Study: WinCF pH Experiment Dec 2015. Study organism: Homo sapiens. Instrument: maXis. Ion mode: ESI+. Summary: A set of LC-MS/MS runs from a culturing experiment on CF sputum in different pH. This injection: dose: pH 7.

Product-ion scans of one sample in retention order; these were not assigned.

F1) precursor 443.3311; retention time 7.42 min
**> 50 %** 443.336
**15–50 %** 162.947, 184.071
**4–15 %** 133.086, 142.956, 149.042, 149.069, 164.036, 181.027, 183.117, 189.140, 215.967, 216.157, 223.096, 223.175, 233.034, 245.026, 258.037, 261.138, 264.056, 277.169, 286.295, 295.193, 297.153, 303.180, 311.177, 312.180, 321.280, 329.203, 343.196, 360.350, 362.322, 367.363, 380.267, 382.220, 424.331

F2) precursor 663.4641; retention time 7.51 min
**> 50 %** 663.465
**15–50 %** 184.073, 520.501, 520.536
**4–15 %** 121.097, 127.033, 133.067, 153.088, 165.125, 177.104, 179.146, 179.980, 185.069, 237.094, 247.106, 290.016, 319.244, 328.384, 334.249, 335.122, 335.184, 336.240, 337.106, 337.205, 337.235, 349.181, 349.280, 362.147, 367.177, 383.176, 416.342, 425.211, 503.368, 521.515, 553.410, 606.612

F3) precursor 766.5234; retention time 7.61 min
**> 50 %** 184.071, 467.365
**15–50 %** 125.133, 185.074, 186.074, 204.088, 283.171, 313.268, 507.402, 508.411, 589.473, 591.490, 607.495, 608.499, 623.492, 624.494, 624.523, 731.493
**4–15 %** 138.053, 251.163, 269.228, 270.309, 327.168, 334.191, 346.658, 352.264, 354.269, 366.135, 373.232, 468.418, 480.730, 579.522, 630.412, 633.440, 648.413, 763.463

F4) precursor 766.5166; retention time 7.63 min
**> 50 %** 184.071
**15–50 %** 467.367, 623.487
**4–15 %** 131.067, 137.064, 156.069, 164.012, 185.075, 186.071, 198.138, 215.167, 295.233, 295.291, 313.279, 327.171, 339.287, 351.243, 358.140, 370.353, 373.259, 425.205, 427.362, 468.372, 505.408, 507.387, 528.198, 589.477, 589.533, 590.393, 595.465, 596.446, 607.481, 623.541, 710.501, 763.440, 764.599

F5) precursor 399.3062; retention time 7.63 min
**> 50 %** 399.305
**15–50 %** 184.068, 264.269, 295.189, 319.180, 337.204
**4–15 %** 64.984, 100.070, 105.068, 107.089, 111.119, 114.096, 117.068, 121.063, 124.995, 135.113, 147.114, 148.114, 150.019, 153.090, 176.017, 180.960, 181.016, 217.102, 222.100, 258.036, 265.275, 266.273, 295.287, 331.225, 334.322, 351.192, 353.192, 369.119, 373.240, 380.320

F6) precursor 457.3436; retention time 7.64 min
**> 50 %** 457.347
**15–50 %** 144.075, 188.069, 297.197
**4–15 %** 95.081, 97.066, 137.124, 142.025, 156.131, 171.089, 174.152, 180.953, 184.082, 203.122, 210.979, 252.142, 254.133, 258.043, 265.275, 292.292, 294.021, 295.267, 313.201, 313.273, 321.252, 326.320, 331.207, 341.315, 361.187, 377.210, 379.050, 392.327, 393.253, 421.293, 438.332, 439.328

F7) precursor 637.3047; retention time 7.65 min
**> 50 %** 581.243
**15–50 %** 393.089, 525.178, 526.183, 582.241, 637.307
**4–15 %** 147.059, 184.073, 195.125, 239.044, 256.245, 286.314, 302.236, 305.241, 308.230, 309.201, 325.232, 327.236, 337.024, 339.178, 348.274, 351.174, 353.203, 355.200, 355.280, 361.274, 425.306, 455.154, 460.224, 469.103, 497.392, 543.170, 564.843, 575.190, 583.255, 634.442

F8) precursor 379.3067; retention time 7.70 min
**> 50 %** 379.308
**15–50 %** 184.071, 222.148, 313.266
**4–15 %** 108.066, 129.050, 145.096, 147.114, 148.116, 159.112, 161.060, 163.016, 165.071, 175.148, 183.084, 195.091, 195.116, 199.144, 214.992, 231.189, 250.256, 256.063, 263.094, 264.269, 265.275, 269.223, 279.144, 279.187, 299.188, 310.296, 339.199, 359.164, 361.194, 362.366, 364.367, 374.962

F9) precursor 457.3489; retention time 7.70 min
**> 50 %** 457.350
**15–50 %** 130.068, 156.133, 174.144, 184.067, 222.003, 238.169, 243.150, 268.291, 282.275, 325.305, 326.287, 341.306, 382.337, 435.309
**4–15 %** 109.102, 132.081, 138.118, 144.084, 149.137, 189.020, 193.963, 264.265, 278.308, 281.184, 331.221, 336.156, 337.197, 358.246, 372.318, 383.355, 391.875, 393.190, 401.249, 414.323, 431.328

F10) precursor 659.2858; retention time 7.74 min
**> 50 %** 659.287
**15–50 %** 138.059, 161.133, 239.251, 264.270, 322.349, 441.825, 453.493, 520.504, 522.498, 629.808, 639.321
**4–15 %** 89.062, 127.093, 127.113, 133.078, 172.133, 237.121, 259.140, 276.299, 287.139, 301.220, 307.223, 323.246, 328.182, 340.354, 347.251, 349.243, 356.251, 369.306, 373.674, 375.244, 379.271, 580.667, 642.554, 643.542

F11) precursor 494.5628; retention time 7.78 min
**> 50 %** 494.569
**15–50 %** 125.064, 133.084, 140.075, 167.087, 178.131, 184.073, 193.158, 196.131, 257.153, 264.282, 265.129, 268.181, 284.169, 450.323
**4–15 %** 104.113, 130.082, 181.126, 185.070, 191.105, 208.099, 212.093, 228.060, 270.301, 284.887, 303.183, 308.105, 312.081, 315.074, 345.205, 373.221, 387.253, 399.146, 477.336, 477.840, 482.309

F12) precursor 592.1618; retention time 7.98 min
**> 50 %** 495.074
**15–50 %** 132.128, 184.072, 252.166, 264.265, 287.210, 349.194, 496.079, 497.073, 590.425
**4–15 %** 129.023, 160.163, 180.102, 190.117, 190.164, 252.273, 258.292, 261.224, 263.152, 269.008, 286.303, 291.267, 292.201, 295.158, 315.123, 319.187, 323.206, 325.178, 336.277, 336.350, 413.831, 439.017, 486.049, 491.164, 533.295, 589.427

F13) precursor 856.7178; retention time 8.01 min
**> 50 %** 184.071
**15–50 %** 185.073, 204.084, 283.016, 856.730
**4–15 %** 104.109, 126.056, 193.109, 203.187, 217.105, 220.109, 230.157, 265.872, 284.012, 307.293, 310.321, 349.262, 366.143, 416.249, 504.328, 513.225, 525.227, 525.257, 539.410, 543.319, 555.298, 563.488, 575.524, 599.505, 601.517, 664.606, 674.503, 694.443, 713.462, 794.604, 799.630

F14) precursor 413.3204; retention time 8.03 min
**> 50 %** 413.321
**15–50 %** 184.072
**4–15 %** 95.088, 107.087, 109.099, 114.125, 123.084, 135.111, 141.124, 152.987, 163.156, 175.109, 184.175, 234.115, 252.049, 256.267, 257.216, 264.278, 274.260, 282.158, 310.303, 311.976, 312.285, 313.196, 319.177, 331.214, 340.204, 356.258, 363.366, 372.273, 393.112
**≤ 4 %** 217.096, 244.155, 261.256, 265.265, 279.214

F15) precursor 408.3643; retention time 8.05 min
**> 50 %** 184.071, 264.265
**15–50 %** 107.069, 133.082, 185.072, 265.273, 321.226
**4–15 %** 92.054, 98.985, 105.067, 109.102, 113.054, 124.997, 125.082, 125.102, 128.140, 135.109, 136.077, 137.057, 145.096, 151.095, 152.988, 163.019, 178.115, 185.183, 195.122, 196.122, 201.206, 209.118, 219.089, 219.128, 240.019, 250.170, 319.198, 333.175, 335.199

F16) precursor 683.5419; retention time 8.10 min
**> 50 %** 353.266
**15–50 %** 184.072, 326.273, 351.251, 354.264, 355.272
**4–15 %** 110.076, 119.088, 135.005, 146.984, 155.085, 160.020, 171.063, 177.111, 179.972, 185.072, 203.057, 204.080, 207.060, 247.162, 321.137, 333.208, 337.208, 350.277, 352.255, 357.239, 369.188, 374.247, 427.194, 495.430, 503.356, 533.746, 543.527, 581.228, 637.316, 673.450

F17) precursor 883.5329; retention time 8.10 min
**> 50 %** 184.071, 553.255, 554.258
**15–50 %** 185.072, 204.081, 251.182, 507.360, 555.268, 603.518
**4–15 %** 219.175, 244.103, 246.132, 247.100, 247.131, 249.106, 249.137, 251.122, 274.093, 275.193, 283.014, 284.022, 312.307, 341.301, 377.307, 401.254, 508.529, 531.287, 551.113, 556.266, 557.145, 602.492, 605.546, 627.537, 663.315, 881.512, 881.648

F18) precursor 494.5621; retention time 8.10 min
**> 50 %** 494.563
**15–50 %** 184.073
**4–15 %** 97.101, 123.116, 128.068, 141.089, 148.114, 151.144, 157.101, 173.019, 173.136, 196.123, 197.121, 199.088, 215.179, 223.139, 240.033, 242.178, 249.069, 265.133, 268.312, 276.160, 286.301, 301.134, 301.200, 302.291, 304.716, 322.332, 373.298, 376.778, 379.124, 381.202, 392.273, 449.308, 450.294, 468.117

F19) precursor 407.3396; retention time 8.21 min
**> 50 %** 407.341
**15–50 %** 184.070, 250.174, 264.266
**4–15 %** 110.068, 124.117, 151.149, 180.100, 182.122, 195.117, 206.149, 221.173, 251.175, 265.270, 266.171, 295.197, 349.217, 355.291, 388.238, 405.296
**≤ 4 %** 95.090, 121.099, 125.000, 125.140, 133.085, 136.072, 166.115, 222.178, 265.227, 313.202, 363.208, 368.380, 385.257, 391.348, 404.294, 405.353

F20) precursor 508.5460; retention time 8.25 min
**> 50 %** 508.540
**15–50 %** 282.307
**4–15 %** 109.096, 121.103, 141.117, 142.153, 184.067, 208.173, 217.089, 228.077, 228.236, 254.285, 256.261, 269.158, 282.338, 313.202, 319.151, 321.296, 326.348, 329.227, 377.268, 383.206, 395.361, 412.759, 425.329, 433.403, 447.303, 447.357, 448.376, 449.326, 464.313, 479.314, 492.544, 495.592, 505.357, 505.390

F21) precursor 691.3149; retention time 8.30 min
**> 50 %** 184.072, 691.316
**15–50 %** 185.078
**4–15 %** 104.105, 126.033, 128.068, 133.086, 140.066, 162.102, 164.082, 166.089, 174.134, 186.080, 255.146, 264.254, 265.269, 286.325, 292.317, 293.300, 306.304, 333.233, 371.265, 381.291, 383.355, 434.825, 437.803, 438.185, 461.325, 490.262, 492.479, 525.181, 581.227, 659.271, 671.373, 672.341, 689.653

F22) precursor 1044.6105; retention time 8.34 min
**> 50 %** 221.175, 408.303
**15–50 %** 220.170, 222.178, 250.175, 251.173, 266.171, 267.178, 362.300, 405.288, 405.321, 407.285, 407.336, 409.305, 659.290, 759.603
**4–15 %** 175.109, 178.110, 204.084, 229.154, 249.211, 250.210, 256.921, 294.177, 294.217, 401.295, 403.264, 406.164, 406.220, 406.302, 407.243, 408.214, 409.257, 677.284, 743.607, 795.286

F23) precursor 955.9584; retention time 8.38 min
**> 50 %** 637.308, 638.307
**15–50 %** 319.262, 639.291
**4–15 %** 184.070, 204.091, 221.844, 253.023, 313.235, 315.233, 316.116, 316.208, 316.305, 317.143, 318.206, 319.159, 320.173, 321.236, 322.246, 323.177, 325.172, 337.281, 473.285, 512.186, 573.543, 581.210, 581.249, 582.298, 583.277, 636.869, 637.530, 639.321, 640.296, 659.284, 712.444, 716.270

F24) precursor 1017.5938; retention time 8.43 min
**> 50 %** 659.283
**15–50 %** 126.093, 345.194, 377.255, 378.269, 379.247, 381.295, 660.303, 661.285
**4–15 %** 163.146, 173.139, 184.073, 209.170, 211.026, 302.215, 363.207, 366.150, 377.160, 378.350, 379.282, 383.278, 385.257, 386.244, 421.346, 425.355, 432.250, 483.371, 553.277, 554.260, 637.291, 664.415, 668.326, 675.411, 684.404, 743.568, 822.615

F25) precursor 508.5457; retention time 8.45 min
**> 50 %** 508.548
**15–50 %** 286.308
**4–15 %** 123.111, 125.082, 138.129, 153.057, 154.995, 155.018, 155.989, 168.132, 209.081, 224.138, 225.181, 254.213, 255.298, 264.266, 267.312, 272.302, 282.329, 283.295, 284.273, 284.303, 334.781, 335.286, 340.361, 375.294, 393.274, 430.318, 434.775, 452.287, 465.343, 470.248, 476.316, 493.556, 505.346, 506.316

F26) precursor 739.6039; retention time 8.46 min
**> 50 %** 381.293
**15–50 %** 184.070, 382.303, 682.476
**4–15 %** 104.107, 120.963, 185.076, 186.077, 195.097, 309.269, 340.321, 378.284, 381.376, 383.305, 401.202, 558.469, 599.494, 599.510, 601.531, 683.479, 736.576
**≤ 4 %** 125.002, 138.047, 146.983, 177.153, 197.221, 204.081, 377.244, 377.270, 384.726, 388.279, 408.297, 505.306, 595.481, 597.477, 621.593

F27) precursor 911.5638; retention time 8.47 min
**> 50 %** 553.253
**15–50 %** 184.073, 221.168, 405.345, 554.252, 555.253
**4–15 %** 185.066, 186.063, 223.183, 250.171, 251.194, 273.135, 274.105, 283.017, 283.998, 349.202, 367.360, 377.156, 381.108, 390.200, 408.309, 414.368, 421.289, 495.407, 502.365, 531.268, 553.349, 558.242, 584.586, 602.271, 605.559, 606.807, 637.303, 714.411, 810.582, 909.530

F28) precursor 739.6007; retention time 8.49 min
**> 50 %** 381.295
**15–50 %** 184.071
**4–15 %** 122.101, 126.062, 149.090, 186.074, 204.083, 209.098, 246.856, 263.258, 265.281, 313.281, 341.264, 346.236, 361.024, 378.294, 381.081, 382.294, 383.315, 385.893, 421.309, 433.188, 434.364, 462.319, 534.301, 599.495, 600.501, 603.443, 603.527, 680.483, 682.464, 682.488, 683.488, 685.491, 736.609, 737.626

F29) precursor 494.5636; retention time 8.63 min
**> 50 %** 494.565
**4–15 %** 121.000, 254.293, 382.289, 478.525, 492.601
**≤ 4 %** 97.101, 104.103, 111.113, 118.079, 123.016, 123.109, 140.068, 150.024, 155.045, 167.036, 176.995, 184.071, 199.099, 203.139, 210.186, 242.282, 265.260, 270.314, 271.093, 283.208, 286.301, 288.171, 308.315, 340.310, 363.169, 403.315, 406.006, 433.333, 475.427, 477.823

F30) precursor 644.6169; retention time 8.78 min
**> 50 %** 286.306
**15–50 %** 284.289, 287.312
**4–15 %** 121.070, 149.091, 162.096, 181.086, 183.149, 184.069, 195.141, 227.199, 232.106, 234.995, 243.116, 247.253, 248.257, 264.264, 268.275, 283.161, 283.262, 285.281, 288.313, 289.282, 310.188, 317.155, 317.205, 341.298, 347.247, 353.334, 363.257, 365.237, 375.290, 403.275, 435.891, 475.223, 519.331
